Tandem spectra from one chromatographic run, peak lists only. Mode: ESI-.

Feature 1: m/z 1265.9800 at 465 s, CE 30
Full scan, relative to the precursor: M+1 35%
84.887(0.65)
112.033(0.74)
170.999(0.79)
601.237(0.80)
1238.083(1.00)

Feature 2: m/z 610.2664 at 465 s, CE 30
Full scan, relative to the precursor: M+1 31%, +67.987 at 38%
78.959(0.21)
164.927(0.26)
196.038(0.69)
223.965(0.15)
279.991(0.09)
283.264(0.09)
298.001(0.37)
403.194(0.38)
421.202(0.06)
564.262(1.00)

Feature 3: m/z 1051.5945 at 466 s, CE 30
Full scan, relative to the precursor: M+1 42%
196.038(0.10)
264.796(0.06)
283.264(1.00)
480.307(0.41)
688.645(0.07)
781.982(0.06)
917.645(0.07)

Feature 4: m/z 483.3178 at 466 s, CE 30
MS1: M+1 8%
196.038(0.05)
197.040(0.05)
198.043(0.08)
265.132(0.04)
283.263(0.33)
284.267(1.00)
285.271(0.69)
286.273(0.74)
462.304(0.04)
483.317(0.45)

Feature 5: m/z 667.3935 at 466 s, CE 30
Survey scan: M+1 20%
196.038(0.09)
283.264(1.00)
480.309(0.40)

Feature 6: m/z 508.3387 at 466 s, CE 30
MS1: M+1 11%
283.264(1.00)
368.416(0.04)
508.336(0.08)

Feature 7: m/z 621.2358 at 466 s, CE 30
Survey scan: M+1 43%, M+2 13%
61.988(0.17)
78.959(0.96)
96.969(0.35)
196.895(0.14)
280.976(0.15)
308.972(0.18)
357.089(0.11)
473.201(0.20)
499.214(0.17)
529.227(1.00)

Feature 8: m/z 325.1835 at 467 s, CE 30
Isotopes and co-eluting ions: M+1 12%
52.969(0.01)
136.834(0.02)
183.012(0.09)
239.141(0.02)
325.184(1.00)

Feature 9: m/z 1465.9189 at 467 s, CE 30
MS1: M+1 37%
166.918(0.05)
196.038(0.05)
241.028(0.07)
283.264(1.00)
284.268(0.21)
480.309(0.36)
481.314(0.10)
737.794(0.06)
838.928(0.06)
1247.036(0.07)

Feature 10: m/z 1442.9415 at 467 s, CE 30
128.926(0.06)
168.184(0.05)
196.039(0.08)
247.915(0.06)
283.264(1.00)
284.268(0.25)
470.135(0.06)
480.311(0.53)
481.313(0.31)
612.543(0.07)

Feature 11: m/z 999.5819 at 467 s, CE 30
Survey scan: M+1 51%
109.144(0.04)
130.957(0.05)
136.961(0.05)
196.038(0.08)
206.044(0.04)
241.793(0.04)
283.264(1.00)
284.262(0.04)
480.309(0.43)
878.427(0.05)

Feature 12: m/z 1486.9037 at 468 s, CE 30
106.137(0.12)
132.936(0.11)
196.037(0.14)
216.013(0.12)
283.265(1.00)
284.268(0.23)
447.358(0.13)
480.308(0.24)
958.939(0.17)
1138.076(0.16)

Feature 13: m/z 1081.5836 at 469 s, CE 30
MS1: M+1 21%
85.879(0.06)
111.102(0.09)
120.861(0.07)
283.264(1.00)
459.753(0.09)
480.310(0.35)
485.187(0.07)
544.040(0.08)
858.609(0.08)

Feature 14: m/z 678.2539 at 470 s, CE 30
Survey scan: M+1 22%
78.959(0.14)
126.055(0.13)
140.011(0.12)
154.083(0.11)
164.927(0.18)
196.038(0.56)
298.001(0.15)
564.261(1.00)

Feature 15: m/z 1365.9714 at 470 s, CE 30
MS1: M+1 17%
50.288(0.57)
51.701(0.59)
53.455(0.52)
128.011(0.75)
148.621(0.88)
208.504(0.90)
315.735(0.67)
316.491(0.86)
341.493(0.84)
1100.059(1.00)

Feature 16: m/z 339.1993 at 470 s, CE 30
59.062(0.02)
74.918(0.02)
88.028(0.02)
142.146(0.02)
183.012(0.05)
271.277(0.03)
339.200(1.00)

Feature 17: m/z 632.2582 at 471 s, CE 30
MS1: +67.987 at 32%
51.007(0.04)
86.076(0.05)
196.038(0.08)
275.264(0.05)
283.264(1.00)
480.309(0.37)

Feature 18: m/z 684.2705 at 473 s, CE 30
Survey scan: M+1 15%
63.973(0.05)
129.134(0.05)
196.038(0.11)
283.264(1.00)
446.728(0.06)
480.308(0.46)
548.287(0.08)

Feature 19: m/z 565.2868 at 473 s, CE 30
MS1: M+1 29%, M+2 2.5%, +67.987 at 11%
61.988(0.25)
78.959(0.04)
196.038(0.12)
283.264(1.00)
284.267(0.09)
480.309(0.22)
565.286(0.16)

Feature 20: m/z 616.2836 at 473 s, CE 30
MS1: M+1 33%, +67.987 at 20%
196.038(0.12)
283.264(1.00)
480.309(0.47)
548.294(0.05)

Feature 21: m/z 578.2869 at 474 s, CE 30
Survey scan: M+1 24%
96.960(0.22)
196.038(0.10)
283.264(1.00)
480.310(0.31)

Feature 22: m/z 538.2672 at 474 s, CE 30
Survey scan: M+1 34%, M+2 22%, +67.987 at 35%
196.038(0.12)
283.264(1.00)
480.310(0.23)
538.265(0.11)

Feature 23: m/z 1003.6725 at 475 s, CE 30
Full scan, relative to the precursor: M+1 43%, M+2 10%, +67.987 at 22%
77.087(0.04)
196.039(0.08)
233.960(0.05)
279.731(0.05)
283.263(1.00)
304.931(0.06)
480.307(0.47)
719.483(0.05)

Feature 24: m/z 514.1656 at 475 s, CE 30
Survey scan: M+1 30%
95.902(0.21)
99.926(1.00)
115.920(0.53)
129.137(0.25)
180.131(0.25)
269.115(0.22)
370.293(0.23)

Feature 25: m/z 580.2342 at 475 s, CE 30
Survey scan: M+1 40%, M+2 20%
78.959(0.72)
141.961(0.23)
152.996(1.00)
196.894(0.28)
283.263(0.24)
417.842(0.21)
510.078(0.20)
535.729(0.20)
580.234(0.75)

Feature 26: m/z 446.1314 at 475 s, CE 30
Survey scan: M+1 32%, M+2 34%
99.926(0.17)
115.921(0.05)
116.929(0.16)
118.899(1.00)
118.924(0.28)
134.895(0.07)
207.154(0.04)
446.134(0.09)

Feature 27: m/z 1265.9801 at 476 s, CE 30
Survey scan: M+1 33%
55.952(0.64)
113.937(0.76)
127.134(0.80)
394.235(0.89)
402.658(0.78)
799.025(1.00)

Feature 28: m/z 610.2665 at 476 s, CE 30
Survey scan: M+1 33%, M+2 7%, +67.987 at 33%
78.959(0.39)
164.927(0.18)
191.081(0.09)
196.038(0.57)
223.214(0.10)
283.266(0.12)
298.001(0.19)
402.712(0.10)
403.194(0.43)
564.263(1.00)

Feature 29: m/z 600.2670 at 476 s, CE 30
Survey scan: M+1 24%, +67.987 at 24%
65.042(0.04)
78.959(0.06)
96.960(0.16)
140.012(0.05)
196.038(0.08)
283.264(1.00)
391.754(0.04)
413.988(0.04)
480.310(0.33)
540.008(0.05)

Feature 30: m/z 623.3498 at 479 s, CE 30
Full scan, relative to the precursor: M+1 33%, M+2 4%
61.908(0.05)
61.988(0.05)
78.959(1.00)
94.893(0.06)
96.969(0.30)
119.947(0.07)
145.847(0.06)
158.083(0.05)
357.088(0.38)
623.351(0.50)

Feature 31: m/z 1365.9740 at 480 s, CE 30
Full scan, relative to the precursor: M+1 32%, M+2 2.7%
273.224(0.81)
316.743(0.85)
496.995(0.85)
539.818(0.87)
573.214(0.85)
1054.057(0.91)
1156.961(0.87)
1158.006(1.00)
1267.826(0.92)
1273.770(0.99)

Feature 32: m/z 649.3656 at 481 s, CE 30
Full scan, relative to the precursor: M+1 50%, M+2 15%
78.959(1.00)
96.969(0.21)
127.039(0.04)
275.120(0.05)
283.263(0.05)
329.821(0.04)
357.089(0.33)
399.820(0.05)
406.403(0.05)
649.363(0.48)

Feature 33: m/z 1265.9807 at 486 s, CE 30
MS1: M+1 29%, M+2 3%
66.074(0.67)
74.960(0.65)
156.951(0.77)
181.139(0.74)
580.664(0.94)
737.469(0.99)
933.913(1.00)

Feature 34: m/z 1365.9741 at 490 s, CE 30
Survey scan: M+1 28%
56.014(0.67)
65.657(0.71)
70.676(0.64)
78.442(0.76)
200.689(0.79)
241.332(1.00)
266.595(0.78)
308.574(0.85)
487.220(0.78)

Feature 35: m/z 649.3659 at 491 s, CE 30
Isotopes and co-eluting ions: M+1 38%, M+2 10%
78.959(1.00)
96.969(0.22)
357.089(0.47)
421.363(0.04)
608.613(0.04)
649.366(0.66)

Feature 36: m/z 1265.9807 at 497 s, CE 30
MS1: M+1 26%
50.122(0.54)
52.710(0.61)
67.575(0.63)
73.292(0.74)
79.307(0.76)
94.697(0.67)
248.603(0.88)
586.258(0.82)
1090.729(1.00)

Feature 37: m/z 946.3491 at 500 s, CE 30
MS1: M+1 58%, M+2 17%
61.988(1.00)
602.503(0.05)
608.675(0.04)
702.283(0.04)

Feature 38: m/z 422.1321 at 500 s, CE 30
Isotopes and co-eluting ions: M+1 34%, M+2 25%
99.926(0.13)
118.900(1.00)
118.924(0.23)
422.130(0.21)

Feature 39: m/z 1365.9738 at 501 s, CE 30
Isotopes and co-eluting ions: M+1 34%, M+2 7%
76.062(0.66)
117.978(0.77)
448.168(0.81)
471.287(0.93)
541.297(0.82)
660.638(0.85)
706.430(0.91)
862.844(1.00)
870.067(0.87)
879.181(0.95)

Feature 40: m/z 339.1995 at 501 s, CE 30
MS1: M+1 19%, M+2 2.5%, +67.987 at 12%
61.988(0.04)
115.914(0.01)
115.942(0.02)
138.025(0.02)
164.877(0.02)
183.012(0.04)
226.104(0.02)
295.178(0.02)
302.015(0.02)
339.199(1.00)

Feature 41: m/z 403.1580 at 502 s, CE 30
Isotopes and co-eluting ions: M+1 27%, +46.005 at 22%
99.926(1.00)
115.921(0.58)
116.929(0.62)
117.126(0.06)
281.249(0.10)
403.158(0.36)

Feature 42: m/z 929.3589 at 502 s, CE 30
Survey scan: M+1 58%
194.781(0.68)
239.219(0.81)
457.370(0.77)
464.470(1.00)
611.157(0.83)
793.742(0.97)

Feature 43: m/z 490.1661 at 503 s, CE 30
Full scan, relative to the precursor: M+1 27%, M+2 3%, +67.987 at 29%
53.916(0.14)
93.951(0.17)
99.926(1.00)
115.921(0.39)
116.929(0.25)
123.998(0.16)
376.782(0.17)

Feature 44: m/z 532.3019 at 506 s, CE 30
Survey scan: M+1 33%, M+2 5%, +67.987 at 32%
78.959(0.27)
140.012(0.21)
196.038(0.37)
267.269(0.14)
464.254(0.05)
464.314(1.00)

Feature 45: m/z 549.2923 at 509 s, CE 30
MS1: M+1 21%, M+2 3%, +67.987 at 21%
61.988(0.25)
78.959(0.31)
140.012(0.23)
196.038(0.49)
267.269(0.22)
419.940(0.06)
464.313(1.00)
465.317(0.12)
481.313(0.13)
549.293(0.13)

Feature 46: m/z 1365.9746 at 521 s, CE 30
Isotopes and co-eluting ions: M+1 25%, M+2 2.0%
65.995(0.65)
74.994(0.78)
78.980(0.75)
796.552(1.00)

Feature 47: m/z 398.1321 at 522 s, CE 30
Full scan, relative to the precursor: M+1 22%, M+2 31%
99.925(0.48)
115.921(0.14)
116.928(0.08)
118.900(1.00)
118.924(0.60)
135.902(0.29)
362.155(0.46)
363.286(0.07)
398.132(0.89)

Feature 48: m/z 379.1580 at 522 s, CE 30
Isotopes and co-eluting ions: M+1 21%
99.926(0.70)
115.921(0.40)
116.929(1.00)
174.955(0.32)
195.036(0.06)
311.168(0.38)
329.196(0.06)
379.158(0.64)

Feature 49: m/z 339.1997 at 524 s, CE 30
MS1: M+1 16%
61.988(0.03)
123.076(0.01)
168.920(0.02)
183.012(0.07)
267.232(0.02)
283.288(0.01)
299.900(0.01)
302.363(0.01)
339.200(1.00)

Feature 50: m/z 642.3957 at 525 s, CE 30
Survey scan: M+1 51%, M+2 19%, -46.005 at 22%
73.902(0.07)
99.926(1.00)
189.912(0.08)
211.909(0.07)
252.826(0.07)
262.061(0.07)
279.233(0.42)
362.156(0.95)
611.663(0.08)
642.398(0.78)

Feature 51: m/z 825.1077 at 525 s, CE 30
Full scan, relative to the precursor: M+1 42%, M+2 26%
63.935(0.37)
94.997(0.79)
153.018(0.43)
173.025(1.00)
189.892(0.42)
329.048(0.53)
521.019(0.47)
577.518(0.48)
667.031(0.47)
752.581(0.53)

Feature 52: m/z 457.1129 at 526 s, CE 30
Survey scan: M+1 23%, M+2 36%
161.894(0.09)
162.893(0.75)
425.123(1.00)

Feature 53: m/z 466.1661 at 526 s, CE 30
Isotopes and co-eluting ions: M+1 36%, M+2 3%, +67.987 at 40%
74.063(0.09)
78.959(1.00)
96.960(0.13)
115.921(0.52)
140.012(0.74)
202.121(0.09)
324.070(0.10)
390.462(0.08)
405.278(0.46)
453.155(0.10)

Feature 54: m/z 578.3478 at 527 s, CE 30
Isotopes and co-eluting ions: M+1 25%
61.988(1.00)
480.306(0.04)

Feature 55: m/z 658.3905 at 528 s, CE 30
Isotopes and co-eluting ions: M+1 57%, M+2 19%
61.076(0.06)
99.926(0.44)
107.043(0.05)
115.921(0.13)
116.928(0.42)
140.989(0.06)
180.918(0.05)
207.983(0.05)
379.158(1.00)
393.139(0.06)

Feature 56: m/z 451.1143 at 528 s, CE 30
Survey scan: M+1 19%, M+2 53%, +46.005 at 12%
156.894(0.79)
252.076(0.04)
322.732(0.04)
419.125(1.00)

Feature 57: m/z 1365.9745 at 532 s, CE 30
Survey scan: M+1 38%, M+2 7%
148.135(0.71)
411.033(0.79)
447.990(0.70)
521.282(0.68)
542.002(0.73)
733.568(0.75)
882.597(0.73)
930.104(0.80)
1027.480(1.00)
1290.485(0.89)

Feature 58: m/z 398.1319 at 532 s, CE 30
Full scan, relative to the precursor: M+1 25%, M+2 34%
99.926(0.54)
115.921(0.15)
116.929(0.05)
118.900(1.00)
118.924(0.36)
135.902(0.17)
362.155(0.37)
398.132(0.61)

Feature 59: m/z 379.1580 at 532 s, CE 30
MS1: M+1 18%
73.962(0.06)
99.926(0.90)
115.920(0.63)
116.928(1.00)
139.933(0.06)
174.956(0.50)
311.168(0.46)
379.158(0.87)

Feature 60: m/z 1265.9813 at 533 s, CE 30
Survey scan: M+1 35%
58.005(0.61)
175.782(0.83)
583.252(0.91)
618.665(0.88)
692.572(0.97)
1050.847(1.00)

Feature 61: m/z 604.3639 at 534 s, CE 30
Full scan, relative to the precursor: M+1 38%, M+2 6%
61.988(1.00)

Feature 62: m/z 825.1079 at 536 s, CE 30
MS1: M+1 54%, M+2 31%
94.997(0.76)
173.025(1.00)
238.081(0.25)
325.200(0.23)
329.047(0.86)
368.039(0.26)
525.754(0.21)
557.897(0.23)
775.854(0.23)
806.006(0.22)

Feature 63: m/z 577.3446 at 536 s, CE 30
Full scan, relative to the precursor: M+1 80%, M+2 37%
69.923(0.08)
102.985(0.09)
132.853(0.11)
146.082(0.35)
165.843(0.08)
199.891(0.09)
277.122(1.00)

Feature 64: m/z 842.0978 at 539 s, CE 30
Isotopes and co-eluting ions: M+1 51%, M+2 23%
61.988(1.00)
69.006(0.05)
73.060(0.04)
138.041(0.05)
143.928(0.05)
161.974(0.05)
232.092(0.06)
258.095(0.05)
464.358(0.07)
776.220(0.07)

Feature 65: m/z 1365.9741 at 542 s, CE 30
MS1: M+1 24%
235.103(0.74)
298.308(0.83)
390.913(0.90)
527.727(1.00)
552.589(0.89)
988.981(0.92)

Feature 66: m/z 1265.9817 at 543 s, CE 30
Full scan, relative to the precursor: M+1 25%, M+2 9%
74.880(0.60)
132.944(0.65)
318.066(0.70)
737.214(0.79)
789.428(0.80)
1213.500(1.00)

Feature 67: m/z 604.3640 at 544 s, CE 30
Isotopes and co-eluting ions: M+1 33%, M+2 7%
61.988(1.00)

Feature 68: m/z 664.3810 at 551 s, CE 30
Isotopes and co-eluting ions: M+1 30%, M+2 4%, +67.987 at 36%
59.988(0.05)
80.879(0.06)
81.886(0.06)
112.985(1.00)
145.894(0.06)
249.807(0.07)
409.306(0.07)
467.851(0.07)
656.775(0.07)

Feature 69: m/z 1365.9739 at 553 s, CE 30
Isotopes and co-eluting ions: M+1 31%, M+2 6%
50.030(0.65)
169.032(0.78)
218.882(0.96)
256.740(0.84)
819.280(0.93)
1150.876(1.00)

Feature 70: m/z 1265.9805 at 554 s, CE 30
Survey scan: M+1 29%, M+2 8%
57.622(0.66)
85.248(0.69)
91.638(0.64)
91.808(1.00)
192.564(0.81)
197.075(0.78)
201.508(0.81)
217.874(0.99)
234.576(0.88)
697.505(0.98)

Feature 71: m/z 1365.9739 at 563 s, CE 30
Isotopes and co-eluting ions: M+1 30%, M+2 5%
81.963(0.72)
345.105(0.71)
749.511(0.88)
1239.253(1.00)

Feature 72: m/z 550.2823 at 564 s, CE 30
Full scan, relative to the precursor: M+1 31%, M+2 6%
61.988(0.04)
96.960(0.59)
465.243(0.04)
465.305(1.00)
466.305(0.04)
550.283(0.35)

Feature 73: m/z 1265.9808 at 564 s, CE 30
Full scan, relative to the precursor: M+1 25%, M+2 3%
75.858(0.55)
91.809(1.00)
113.161(0.60)
123.924(0.59)
345.447(0.71)
728.167(0.77)
1157.111(0.81)

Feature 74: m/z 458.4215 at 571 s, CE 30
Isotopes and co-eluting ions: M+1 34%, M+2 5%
52.476(0.70)
63.548(0.81)
64.937(0.74)
66.285(0.83)
72.283(0.79)
74.492(0.68)
149.768(0.84)
177.712(0.98)
228.387(1.00)
326.902(0.94)

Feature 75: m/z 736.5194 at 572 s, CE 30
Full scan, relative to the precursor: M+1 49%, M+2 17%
448.194(0.03)
648.198(0.04)
736.520(1.00)

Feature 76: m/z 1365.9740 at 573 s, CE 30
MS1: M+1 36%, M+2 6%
84.935(0.71)
91.033(0.81)
101.858(0.79)
252.269(0.89)
299.893(1.00)
447.008(0.88)
546.879(0.95)
623.195(0.88)
739.531(0.90)
740.105(0.98)

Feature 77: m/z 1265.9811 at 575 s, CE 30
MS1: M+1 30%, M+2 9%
198.805(0.67)
1080.216(0.96)
1148.239(1.00)
1195.474(0.92)

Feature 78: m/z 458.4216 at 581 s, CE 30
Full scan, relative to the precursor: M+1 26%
73.985(1.00)
97.893(0.84)
161.105(0.96)
219.011(0.92)
364.892(0.94)

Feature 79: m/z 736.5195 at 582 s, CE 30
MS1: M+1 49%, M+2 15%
61.988(0.03)
92.985(0.03)
170.838(0.03)
214.826(0.04)
280.327(0.03)
543.224(0.03)
558.284(0.03)
672.524(0.04)
676.976(0.03)
736.518(1.00)

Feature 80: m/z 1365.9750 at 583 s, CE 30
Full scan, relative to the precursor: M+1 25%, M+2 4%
68.974(0.75)
142.992(0.98)
354.706(0.93)
441.215(0.91)
513.113(0.83)
588.472(1.00)

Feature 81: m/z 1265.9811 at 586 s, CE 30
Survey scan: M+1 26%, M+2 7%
103.923(0.72)
195.876(0.72)
593.102(0.79)
771.401(1.00)

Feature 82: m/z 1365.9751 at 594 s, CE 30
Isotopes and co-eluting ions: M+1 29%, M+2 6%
322.388(0.94)
337.706(0.87)
470.753(1.00)
639.209(0.92)
834.459(0.89)
945.642(0.96)
1150.120(0.95)
1188.652(0.91)

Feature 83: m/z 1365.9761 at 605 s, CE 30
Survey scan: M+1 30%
200.220(0.67)
233.794(0.71)
353.758(0.60)
384.281(0.79)
1140.176(1.00)
1155.254(0.99)

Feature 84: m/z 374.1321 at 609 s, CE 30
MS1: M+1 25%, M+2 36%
99.926(0.52)
115.920(0.08)
116.929(0.06)
118.899(0.49)
118.924(0.46)
134.895(0.08)
135.902(0.31)
270.900(0.05)
338.155(0.41)
374.132(1.00)

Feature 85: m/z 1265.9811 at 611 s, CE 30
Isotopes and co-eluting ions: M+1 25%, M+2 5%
62.962(0.72)
109.874(0.80)
169.814(0.79)
189.769(1.00)
222.233(0.87)
422.926(0.79)
463.656(0.75)
573.122(0.95)
944.845(0.97)
951.096(0.88)

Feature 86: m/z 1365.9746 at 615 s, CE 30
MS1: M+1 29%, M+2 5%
60.083(0.65)
399.158(0.88)
573.305(0.91)
938.618(0.90)
1197.171(1.00)

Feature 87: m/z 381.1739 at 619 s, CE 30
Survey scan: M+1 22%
99.926(0.70)
115.921(0.37)
116.928(0.96)
381.174(1.00)

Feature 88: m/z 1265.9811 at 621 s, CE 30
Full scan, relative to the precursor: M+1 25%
140.861(0.91)
169.146(1.00)
220.977(0.91)
285.247(0.99)
565.512(0.97)

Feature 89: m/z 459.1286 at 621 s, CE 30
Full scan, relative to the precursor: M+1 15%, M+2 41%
162.893(0.65)
427.139(1.00)

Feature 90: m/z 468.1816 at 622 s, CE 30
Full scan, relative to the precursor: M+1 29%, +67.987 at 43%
61.988(0.70)
99.926(0.88)
115.921(0.78)
116.929(0.67)
209.057(0.53)
275.337(0.57)
397.168(0.55)
412.192(1.00)
455.171(0.78)

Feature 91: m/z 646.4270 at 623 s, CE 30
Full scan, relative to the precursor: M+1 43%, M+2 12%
99.926(1.00)
115.921(0.10)
116.929(0.06)
235.134(0.07)
281.248(0.43)
364.171(0.78)
646.426(0.67)

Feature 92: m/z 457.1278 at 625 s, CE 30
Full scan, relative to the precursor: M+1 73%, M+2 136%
159.894(0.11)
160.892(0.61)
425.138(1.00)

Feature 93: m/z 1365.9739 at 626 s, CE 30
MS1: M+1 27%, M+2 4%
68.016(0.85)
116.116(0.82)
163.046(0.88)
825.291(0.88)
845.259(0.88)
871.448(0.87)
1025.471(0.93)
1078.559(0.85)
1125.264(1.00)
1172.043(1.00)

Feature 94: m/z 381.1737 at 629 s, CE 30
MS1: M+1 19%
82.075(0.04)
99.926(0.49)
115.921(0.24)
116.928(0.95)
194.785(0.04)
238.893(0.04)
337.181(0.05)
381.173(1.00)

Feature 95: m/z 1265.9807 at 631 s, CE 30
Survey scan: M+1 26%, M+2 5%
80.932(0.67)
88.097(0.81)
145.158(0.84)
157.954(0.89)
944.650(0.94)
1106.043(1.00)

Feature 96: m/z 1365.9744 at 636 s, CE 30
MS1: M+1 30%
57.259(0.25)
59.686(0.30)
64.951(0.25)
82.401(0.28)
90.415(0.28)
91.807(1.00)
243.460(0.33)
324.550(0.32)
332.043(0.40)
604.732(0.34)

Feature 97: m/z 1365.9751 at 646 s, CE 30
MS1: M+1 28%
57.008(0.77)
116.155(0.93)
198.224(0.76)
271.140(0.76)
535.166(0.96)
965.362(1.00)

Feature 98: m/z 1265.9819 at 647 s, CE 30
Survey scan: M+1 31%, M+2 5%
145.009(0.71)
290.936(0.70)
429.785(0.79)
776.629(0.75)
1195.352(1.00)

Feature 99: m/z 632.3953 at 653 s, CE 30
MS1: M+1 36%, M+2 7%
61.988(1.00)
226.286(0.04)

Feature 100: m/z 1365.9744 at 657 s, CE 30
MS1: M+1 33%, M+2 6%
92.096(0.75)
244.250(0.86)
270.039(0.79)
458.136(0.94)
492.588(1.00)
583.296(0.93)
787.083(0.97)

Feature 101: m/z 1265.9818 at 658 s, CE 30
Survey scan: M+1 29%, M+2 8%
230.063(0.88)
301.089(0.85)
318.827(0.83)
474.953(0.80)
624.818(0.98)
636.721(0.91)
675.979(1.00)
709.383(0.95)
1173.184(0.91)

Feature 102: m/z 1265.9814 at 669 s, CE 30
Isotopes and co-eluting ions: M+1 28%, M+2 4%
65.911(0.82)
73.008(0.76)
202.222(0.92)
223.759(0.96)
281.316(0.98)
330.753(0.95)
707.626(0.93)
772.273(0.96)
777.293(1.00)

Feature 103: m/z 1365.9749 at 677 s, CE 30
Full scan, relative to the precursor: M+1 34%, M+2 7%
62.065(0.55)
242.902(0.81)
409.270(0.80)
718.601(1.00)

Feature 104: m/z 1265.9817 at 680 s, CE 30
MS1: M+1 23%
66.271(0.54)
119.285(0.79)
140.983(0.60)
1108.920(1.00)

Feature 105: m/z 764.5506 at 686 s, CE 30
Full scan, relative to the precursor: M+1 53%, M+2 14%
53.992(0.05)
123.131(0.07)
246.861(0.06)
248.717(0.06)
487.333(0.08)
529.410(0.07)
719.725(0.07)
764.551(1.00)

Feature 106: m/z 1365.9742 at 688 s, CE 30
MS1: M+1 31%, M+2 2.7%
50.944(0.67)
111.132(0.80)
133.953(0.79)
301.086(0.85)
419.503(1.00)
766.776(0.95)
899.468(0.99)

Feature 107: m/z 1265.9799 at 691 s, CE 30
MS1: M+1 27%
51.003(0.63)
55.041(0.77)
123.104(0.83)
726.695(1.00)

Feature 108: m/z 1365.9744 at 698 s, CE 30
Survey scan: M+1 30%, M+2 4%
72.979(0.67)
73.915(0.73)
108.972(0.77)
178.221(0.81)
189.004(0.87)
228.048(0.81)
371.654(0.80)
382.244(0.92)
1224.162(1.00)

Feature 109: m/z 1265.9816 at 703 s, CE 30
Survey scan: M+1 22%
82.006(0.83)
166.973(0.82)
313.765(1.00)
827.955(0.92)

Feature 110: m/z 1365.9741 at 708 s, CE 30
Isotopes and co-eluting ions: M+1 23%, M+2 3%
58.800(0.62)
60.105(0.70)
75.793(0.69)
77.725(0.71)
171.774(0.80)
253.605(0.80)
364.654(0.78)
506.728(1.00)
673.280(0.96)

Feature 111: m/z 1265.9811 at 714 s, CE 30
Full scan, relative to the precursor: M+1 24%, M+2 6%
56.914(0.54)
128.870(0.68)
179.201(0.63)
241.984(0.95)
243.727(0.73)
339.421(0.86)
398.675(0.89)
986.110(1.00)

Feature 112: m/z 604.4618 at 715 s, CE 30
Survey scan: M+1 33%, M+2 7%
147.171(0.03)
196.244(0.03)
350.237(0.42)
392.247(0.14)
604.461(1.00)

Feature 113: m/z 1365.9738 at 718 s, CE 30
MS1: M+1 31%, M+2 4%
129.878(0.86)
234.933(0.76)
315.229(0.83)
612.350(0.94)
643.944(1.00)
942.939(0.81)

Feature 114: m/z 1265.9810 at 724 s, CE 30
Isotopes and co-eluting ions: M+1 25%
72.955(0.61)
86.972(0.59)
93.126(0.67)
143.154(0.72)
736.754(0.78)
737.004(0.87)
759.814(1.00)
832.098(1.00)

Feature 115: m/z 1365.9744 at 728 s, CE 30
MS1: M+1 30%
58.997(0.74)
140.955(0.77)
250.118(0.78)
462.755(0.90)
725.545(0.89)
1148.088(0.96)
1353.540(1.00)

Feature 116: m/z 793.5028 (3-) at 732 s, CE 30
279.232(0.95)
281.249(0.74)
303.232(0.36)
528.079(0.23)
793.500(1.00)
976.279(0.23)
1057.452(0.24)
1173.316(0.27)
1220.239(0.24)
1654.630(0.24)

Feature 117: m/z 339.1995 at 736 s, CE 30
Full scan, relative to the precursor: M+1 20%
143.145(0.02)
183.011(0.05)
274.177(0.02)
339.200(1.00)

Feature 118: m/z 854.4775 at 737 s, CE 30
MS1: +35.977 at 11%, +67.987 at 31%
61.988(0.05)
152.996(0.06)
279.233(1.00)
327.234(0.05)
618.411(0.05)

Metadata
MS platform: Thermo Q Exactive Orbitrap
Method: negative mode
Run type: pooled QC
Sample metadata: chromatography: Reversed phase; Imtakt Cadenza CD-C18 (150 x 2.1mm, 3um); material: Heart; treatment: Control Diet; sample source: Heart
Data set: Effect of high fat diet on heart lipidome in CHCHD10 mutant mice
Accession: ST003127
